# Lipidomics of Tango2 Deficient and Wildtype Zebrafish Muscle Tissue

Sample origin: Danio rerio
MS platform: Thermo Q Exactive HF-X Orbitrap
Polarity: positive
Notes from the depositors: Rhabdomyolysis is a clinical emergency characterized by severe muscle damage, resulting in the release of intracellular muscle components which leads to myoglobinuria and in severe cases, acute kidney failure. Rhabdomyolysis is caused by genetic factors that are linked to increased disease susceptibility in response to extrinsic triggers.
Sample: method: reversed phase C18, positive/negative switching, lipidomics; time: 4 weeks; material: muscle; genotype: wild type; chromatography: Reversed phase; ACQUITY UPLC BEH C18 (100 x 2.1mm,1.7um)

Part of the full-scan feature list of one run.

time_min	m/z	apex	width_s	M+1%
3.31	336.3260	3.0e6	23	-
3.33	518.3225	1.3e7	20	-
3.33	544.3376	8.6e6	23	30
3.33	736.4080	6.7e6	26	42
3.33	1024.7332	6.1e6	12	-
3.33	576.3659	5.5e6	20	-
3.33	502.3469	5.0e6	19	-
3.33	1017.6898	4.7e6	10	-
3.33	459.2485	4.6e6	17	-
3.33	504.3449	3.7e6	26	-
3.33	385.2737	3.6e6	19	-
3.36	1045.5911	9.2e6	16	54
3.36	409.2925	7.3e6	17	30
3.36	1313.5653	5.8e6	23	40
3.36	991.6726	4.5e6	16	65
3.38	478.3295	1.1e7	19	-
3.38	534.2965	4.8e6	18	-
3.38	329.2475	3.2e6	17	-
3.40	403.2842	3.0e7	17	24
3.40	425.2657	7.3e6	17	-
3.40	311.2368	6.1e6	16	-
3.40	1606.2516	4.2e6	12	-
3.40	519.3258	3.9e6	19	-
3.42	675.2608	6.3e7	24	38
3.42	218.8880	9.0e6	9	-
3.42	696.3817	8.5e6	26	-
3.42	1061.5652	6.8e6	17	58
3.42	1278.6118	5.4e6	11	-
3.44	525.1803	6.0e7	23	27
3.44	1279.6132	5.0e7	16	76
3.44	393.0860	4.0e7	23	18
3.44	972.4809	2.3e7	13	123
3.44	700.3141	2.2e7	24	36
3.44	337.0235	1.8e7	23	15
3.44	1311.5610	1.7e7	23	66
3.44	1926.9301	1.7e7	12	128
3.44	1931.8872	1.4e7	16	99
3.44	1915.9128	1.3e7	12	128
3.44	969.4496	9.8e6	7	94
3.44	977.4378	9.1e6	7	118
3.44	682.3632	8.5e6	24	41
3.44	1296.0886	7.6e6	11	40
3.44	678.3338	7.4e6	24	37
3.44	449.1487	6.0e6	23	-
3.44	1293.1111	5.9e6	15	-
3.44	469.1182	5.7e6	22	21
3.44	1614.7403	4.9e6	9	-
3.44	1927.4336	4.3e6	12	132
3.44	1287.6007	4.0e6	12	160
3.44	643.3115	3.4e6	23	-
3.44	453.1432	2.9e6	23	-
3.47	1291.1327	2.5e7	12	42
3.47	710.3572	1.3e7	27	42
3.47	1608.7803	9.5e6	11	179
3.47	684.3386	9.4e6	27	43
3.47	1294.1130	8.5e6	12	-
3.47	738.4250	7.2e6	27	-
3.47	695.3586	7.1e6	26	-
3.47	974.9568	5.9e6	9	105
3.47	1614.2405	5.6e6	9	49
3.47	1606.7538	4.1e6	13	-
3.47	641.2970	3.4e6	26	-
3.49	1123.6509	6.1e6	7	45
3.49	681.3438	4.8e6	16	-
3.49	703.3711	3.1e6	24	-
3.51	528.3931	3.5e7	20	-
3.51	551.3816	1.4e7	20	30
3.51	346.3333	1.1e7	19	21
3.51	218.8842	4.7e6	8	-
3.51	339.2892	3.4e6	22	-
3.51	1050.7489	3.1e6	18	73
3.51	1057.7913	3.1e6	18	-
3.53	524.3611	1.4e7	24	-
3.53	511.3885	8.0e6	18	32
3.53	535.4080	4.9e6	18	-
3.53	414.3576	4.7e6	20	23
3.53	492.3069	4.4e6	20	-
3.53	480.3085	3.8e6	21	35
3.53	1021.5907	3.1e6	10	48
3.53	567.3539	3.0e6	13	-
3.56	548.3714	1.5e7	22	36
3.56	454.2927	4.8e6	19	28
3.67	487.3526	4.0e7	18	27
3.67	590.3817	3.3e7	18	32
3.67	385.2927	5.1e6	12	27
3.67	379.2843	4.2e6	18	25
3.70	509.3343	3.6e6	18	-
3.79	480.3452	5.8e6	20	-
3.86	532.3379	3.9e6	18	36
3.86	251.0469	3.1e6	23	16
3.88	361.2927	5.1e6	11	20
3.91	309.3265	8.7e6	20	21
3.98	482.3610	2.4e7	18	26
4.00	643.2927	7.2e6	17	36
4.07	307.3110	1.7e7	19	21
4.07	312.3627	5.8e6	19	24
4.07	508.3770	5.5e6	17	35
4.15	358.3683	8.9e6	20	25
4.15	536.3718	4.1e6	33	31
4.20	411.3086	6.0e6	19	28
4.20	405.3004	5.1e6	17	27
4.20	427.2825	3.0e6	19	-
4.22	876.5392	4.2e6	27	53
4.32	285.2216	4.0e6	16	27
4.34	1008.4336	4.1e6	9	73
4.37	428.3741	1.1e7	17	27
4.44	440.4103	5.3e7	12	30
4.44	340.3213	5.0e6	12	24
4.44	454.3896	3.4e6	17	30
4.46	738.3434	5.8e6	19	49
4.49	496.3764	3.8e6	26	28
4.68	535.2707	2.7e7	16	37
4.68	689.4933	3.4e6	8	74
4.70	546.3533	6.4e6	17	29
4.70	856.5488	3.5e6	30	56
4.70	667.4794	3.1e6	7	55
4.72	1286.6555	3.9e7	16	85
4.72	763.2907	1.2e7	17	57
4.72	1148.6106	1.1e7	10	80
4.72	821.3439	9.1e6	17	68
4.72	801.2466	7.1e6	17	56
4.72	785.2726	5.4e6	16	61
4.72	823.3195	4.9e6	18	59
4.72	506.3608	4.4e6	17	32
4.72	864.4112	3.7e6	18	72
4.72	779.2857	3.7e6	10	-
4.72	836.3431	3.5e6	18	61
4.72	990.4781	2.8e6	10	65
4.75	637.3417	1.6e7	18	38
4.75	677.5510	7.6e6	13	50
4.75	659.5403	6.0e6	11	53
4.75	719.3006	3.8e6	17	46
4.75	810.5575	3.3e6	10	53
4.75	1399.5910	3.1e6	7	87
4.75	730.5991	3.0e6	10	56
4.79	550.3871	1.8e7	17	33
4.82	228.1960	1.6e7	17	14
4.82	234.2041	1.1e7	15	14
4.82	459.2660	7.7e6	15	31
4.82	250.1990	4.2e6	15	16
4.82	226.1802	4.0e6	15	-
4.82	408.3085	3.9e6	17	29
4.82	250.1779	3.9e6	17	15
4.82	403.2039	3.8e6	15	25
4.82	771.6465	3.5e6	8	43
4.82	227.2119	3.1e6	17	17
4.82	209.1538	3.0e6	17	-
4.82	211.1694	2.8e6	15	-
4.84	210.1854	3.9e6	17	17
4.86	874.5589	3.5e6	23	53
4.91	659.2880	3.5e6	8	38
4.91	858.5646	2.9e6	24	57
4.93	363.3084	6.1e6	16	20
4.93	552.4032	6.1e6	17	32
4.93	341.3052	3.4e6	17	23
4.96	482.3245	1.1e7	17	25
4.96	870.5651	7.3e6	23	54
4.96	370.3524	6.0e6	14	23
4.96	727.5659	3.5e6	10	58
4.98	846.5651	5.9e6	23	59
4.98	431.3347	4.7e6	14	25
5.00	425.3264	2.3e7	16	29
5.00	653.3372	8.6e6	17	45
5.12	234.2042	8.6e6	16	-
5.15	228.1961	1.2e7	16	14
5.15	771.6467	3.8e6	13	41
5.15	244.1909	3.7e6	16	14
5.17	568.4280	1.5e7	12	47
5.17	476.3653	3.2e6	13	41
5.32	334.3105	7.0e6	19	27
5.34	317.2840	3.1e6	20	26
5.39	510.3922	1.1e7	14	29
5.41	872.5807	2.5e7	22	54
5.41	340.3939	9.4e6	17	29
5.41	665.5985	7.2e6	73	51
5.41	701.6196	6.7e6	73	47
5.41	681.6506	4.0e6	68	49
5.44	538.3872	5.4e6	16	37
5.51	466.3294	3.5e6	14	25
5.53	679.5665	5.9e6	9	52
5.53	661.5563	4.8e6	9	52
5.58	848.5806	2.2e7	23	55
5.58	884.5807	7.9e6	22	57
5.58	324.2071	5.0e6	11	20
5.60	902.5907	8.7e6	19	53
5.60	1262.5278	4.3e6	9	88
5.65	395.3885	3.5e6	16	35
5.79	769.5480	3.2e6	7	100
5.82	665.3968	6.9e6	14	43
5.82	747.5351	3.3e6	10	90
5.84	938.5884	3.5e6	11	56
5.87	972.5947	1.2e7	9	56
5.87	725.5213	4.0e6	9	79
5.87	834.5647	3.0e6	13	50
5.89	956.6226	2.8e6	10	64
5.91	992.4379	2.9e7	9	68
5.91	872.5809	2.0e7	21	58
5.91	362.3266	1.2e7	356	-
5.91	447.3814	4.1e6	13	31
5.91	703.5083	4.0e6	9	84
5.91	784.5494	3.7e6	20	48
5.94	856.5498	9.5e6	18	55
5.98	681.4948	3.8e6	11	73
6.01	316.3187	5.1e6	11	22
6.01	368.3524	4.3e6	11	23
6.03	468.4415	4.8e7	11	32
6.03	874.5956	2.4e7	22	53
6.03	836.5812	1.1e7	18	50
6.03	810.5652	5.4e6	22	54
6.03	659.4823	4.0e6	8	81
6.03	1300.9314	2.9e6	8	78
6.06	884.5809	1.1e7	20	56
6.06	701.6194	9.5e6	133	-
6.06	854.5918	9.5e6	17	55
6.06	932.6014	4.6e6	15	63
6.06	822.5649	4.1e6	22	57
6.08	310.3105	1.3e7	11	24
6.08	1256.9051	3.6e6	8	71
6.08	637.4690	3.4e6	8	78
6.10	723.5879	1.1e7	22	-
6.10	824.5806	1.0e7	36	48
6.10	663.4176	4.6e6	18	49
6.10	679.4124	3.4e6	17	46
6.12	351.2895	1.1e7	13	24
6.12	552.4028	8.9e6	14	31
6.12	886.5943	3.2e6	34	41
6.12	1212.8787	3.1e6	14	68
6.15	578.4185	4.5e6	14	35
6.15	615.4560	2.8e6	11	70
6.17	413.2664	4.4e6	13	21
6.17	904.6075	3.6e6	21	50
6.19	1168.8519	3.3e6	15	72
6.22	828.5773	3.5e6	18	-
6.24	384.3258	3.5e6	102	39
6.26	727.3032	1.3e7	11	49
6.26	743.2773	9.3e6	13	45
6.26	681.6503	5.5e6	145	-
6.26	702.6227	5.0e6	100	-
6.26	666.6016	4.9e6	93	-
6.26	645.6296	4.2e6	91	-
6.26	631.3916	3.8e6	14	42
6.26	1124.8260	3.7e6	11	63
6.29	336.3261	2.9e7	13	24
6.29	319.2996	1.5e7	13	24
6.29	1040.6410	6.7e6	10	79
6.29	329.1901	5.4e6	11	26
6.29	724.5914	4.9e6	24	24
6.29	627.2747	4.0e6	14	52
6.29	711.3296	3.9e6	10	48
6.31	655.5663	1.7e7	10	43
6.31	637.5559	1.3e7	10	47
6.31	342.3343	7.1e6	11	24
6.31	798.5650	5.5e6	33	47
6.31	788.5732	5.4e6	10	48
6.31	1080.7991	4.7e6	13	54
6.31	708.6131	3.9e6	11	56
6.31	713.5692	3.1e6	18	42
6.38	681.5819	1.3e7	10	49
6.38	663.5716	9.8e6	10	50
6.38	814.5900	4.5e6	10	47
6.38	734.6300	4.1e6	8	47
6.38	365.3239	4.0e6	12	26
6.38	1036.7731	3.8e6	14	63
6.42	992.7447	4.7e6	17	60
6.45	568.4286	1.2e7	14	47
6.47	992.4374	4.6e6	14	61
6.52	948.7202	3.8e6	14	51
6.54	549.4095	4.6e7	12	45
6.54	457.3467	3.1e6	14	-
6.54	808.5490	3.0e6	21	55
6.56	363.2682	4.1e7	11	29
6.56	547.3936	2.3e7	11	45
6.56	473.3415	1.3e7	13	34
6.56	587.3860	7.6e6	11	49
6.56	485.3415	5.8e6	11	42
6.56	459.3257	5.8e6	13	39
6.56	413.2838	5.2e6	11	33
6.56	361.2526	5.1e6	13	25
6.56	283.2056	4.8e6	11	-
6.56	427.2996	4.8e6	13	33
6.56	349.2527	4.7e6	13	25
6.56	215.1431	4.3e6	11	-
6.56	269.1900	4.2e6	13	-
6.56	335.2368	3.5e6	11	-
6.56	209.1325	2.9e6	13	19
6.56	295.2056	2.9e6	11	-
6.56	217.1588	2.8e6	11	-
6.59	203.1431	1.6e7	11	17
6.59	564.3964	1.5e7	11	-
6.59	901.6143	1.1e7	19	35
6.59	876.6116	6.2e6	18	51
6.59	904.6938	4.6e6	13	56
6.59	211.1482	3.6e6	13	-
6.61	1039.3672	9.5e6	14	65
6.61	1017.3851	4.9e6	14	67
6.61	1499.4120	4.4e6	452	-
6.61	449.8016	4.1e6	22	64
6.63	1055.3442	4.7e6	8	74
6.63	1090.4372	2.9e6	13	78
6.66	340.3210	1.6e7	10	23
6.66	283.2631	6.3e6	10	18
6.66	748.4913	5.5e6	13	48
6.66	860.6677	4.3e6	14	58
6.68	669.5819	2.9e6	11	39
6.75	816.6410	4.4e6	14	44
6.77	812.5807	5.9e6	20	49
6.77	830.5917	5.2e6	14	52
6.80	774.5077	2.4e7	11	47
6.82	772.6150	3.3e6	14	45
6.87	838.5970	7.1e6	24	53
6.89	856.6066	7.7e6	16	54
6.92	728.5887	3.3e6	13	41
6.94	822.5654	4.1e6	19	48
6.96	1246.5329	7.8e6	11	91
7.04	838.5590	4.3e6	21	47
7.06	826.5965	4.8e7	14	52
7.06	750.5073	1.5e7	16	45
7.06	437.4356	4.5e6	11	37
7.06	441.2978	3.5e6	32	-
7.06	484.4363	3.3e6	10	34
7.08	327.2531	6.4e6	10	24
7.22	564.3964	7.6e6	18	-
7.22	822.5053	2.8e6	8	59
7.22	489.4669	2.8e6	22	-
7.25	878.6286	3.7e6	15	54
7.29	700.4913	2.9e6	12	41
7.29	489.4283	2.9e6	12	35
7.32	565.4040	4.2e7	16	38
7.32	784.5518	1.3e7	10	51
7.32	884.5440	1.0e7	7	52
7.32	643.5296	6.1e6	11	33
7.32	412.3059	3.6e6	12	46
7.32	886.6177	2.8e6	12	70
7.34	823.6047	5.3e7	10	49
7.34	385.2738	3.4e7	8	22
7.34	683.5972	1.9e7	8	53
7.34	665.5923	1.4e7	14	59
7.34	867.5175	1.0e7	8	47
7.34	637.3057	6.5e6	14	-
7.34	816.6042	6.1e6	7	58
7.34	736.6458	5.5e6	7	50
7.34	889.4993	3.8e6	12	85
7.34	670.5480	2.9e6	9	-
7.36	810.5644	1.5e7	11	52
7.36	788.5224	7.3e6	21	45
7.36	442.4253	6.4e6	12	29
7.36	838.5968	5.1e6	15	63
7.36	669.5460	3.9e6	11	-
7.38	343.3489	4.1e7	10	-
7.38	296.2946	1.6e7	11	19
7.38	226.2165	9.4e6	11	23
7.38	212.2010	7.7e6	11	-
7.38	296.3312	6.1e6	11	-
7.38	218.8785	4.6e6	5	43
7.38	840.6108	4.5e6	23	-
7.38	762.5074	3.6e6	11	54
7.41	681.6839	5.3e7	10	54
7.41	282.2792	1.9e7	11	20
7.41	268.2635	1.8e7	11	18
7.41	254.2478	1.3e7	11	18
7.41	798.5038	8.2e6	12	53
7.41	1552.0409	6.0e6	10	81
7.41	218.8725	5.9e6	11	-
7.41	320.3316	5.1e6	10	-
7.41	680.6838	4.5e6	11	-
7.41	481.1463	3.6e6	64	-
7.41	723.5999	2.9e6	12	-
7.41	251.2369	2.9e6	10	-
7.41	697.6574	2.9e6	8	-
7.43	303.3045	5.5e7	11	26
7.43	240.2321	1.7e7	12	14
7.43	312.3260	1.0e7	11	-
7.43	708.4961	6.0e6	12	52
7.43	606.4492	5.3e6	12	39
7.43	1246.5333	4.6e6	12	76
7.43	782.5314	4.4e6	11	44
7.43	385.3767	4.3e6	10	-
7.43	279.2683	3.0e6	10	-
7.43	419.3156	2.9e6	43	-
7.45	587.3861	2.9e6	10	-
7.48	625.4097	1.1e7	10	43
7.48	1608.8141	5.0e6	10	122
7.48	642.4368	3.9e6	10	44
7.48	580.4339	3.6e6	11	51
7.48	758.4760	2.9e6	10	44
7.48	1296.7501	2.8e6	10	86
7.52	981.3984	4.6e6	17	72
7.54	751.6197	9.9e6	10	48
7.54	997.3724	4.6e6	15	69
7.54	226.1356	4.1e6	424	-
7.57	549.4092	3.0e6	18	-
7.57	568.4281	2.9e6	15	49
7.61	623.3860	1.1e7	10	44
7.61	326.3415	3.4e6	10	-
7.64	812.5221	2.8e7	8	58
7.64	848.5204	1.3e7	11	53
7.64	832.5468	4.6e6	11	54
7.68	838.5392	4.4e6	10	61
7.71	554.4415	3.5e6	8	48
7.71	547.5212	2.9e6	8	45
